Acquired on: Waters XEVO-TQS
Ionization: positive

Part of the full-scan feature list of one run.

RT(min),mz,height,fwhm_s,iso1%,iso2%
11.65,96.248,1.2e6,16,-,-
11.65,241.102,1.1e6,30,-,-
11.65,137.644,1.1e6,52,-,-
11.65,327.989,1.1e6,56,-,-
11.68,114.583,2.4e6,82,-,-
11.68,172.802,1.4e6,60,-,-
11.68,137.896,9.8e5,10,-,-
11.72,166.879,1.8e6,96,-,-
11.72,95.617,1.6e6,72,-,-
11.72,170.596,1.4e6,50,-,-
11.72,131.343,1.4e6,52,-,-
11.72,171.101,1.2e6,42,-,-
11.72,149.048,1.2e6,30,-,-
11.72,268.447,9.6e5,20,-,-
11.75,172.991,1.5e6,80,-,-
11.75,141.991,1.5e6,60,-,-
11.75,90.892,1.2e6,14,-,-
11.75,402.086,1.1e6,12,-,-
11.75,163.477,1.1e6,36,-,-
11.75,227.492,9.9e5,26,-,-
11.75,346.388,9.6e5,18,-,-
11.78,95.680,2.1e6,96,-,-
11.78,124.034,1.4e6,54,-,-
11.78,170.533,1.2e6,24,-,-
11.78,164.170,1.1e6,32,-,-
11.82,90.829,1.5e6,12,-,-
11.82,306.315,1.4e6,44,-,-
11.82,171.227,1.3e6,60,-,-
11.82,141.802,1.2e6,38,-,-
11.82,97.004,9.7e5,18,-,-
11.82,460.431,8.4e5,16,-,-
11.85,166.501,1.4e6,60,-,-
11.85,163.729,1.2e6,68,-,-
11.85,149.993,1.0e6,18,-,-
11.85,138.967,7.9e5,12,-,-
11.88,166.816,2.0e6,26,-,-
11.88,155.097,1.6e6,44,-,-
11.88,267.565,1.1e6,24,-,-
11.88,199.265,9.5e5,14,-,-
11.92,171.038,1.8e6,90,-,-
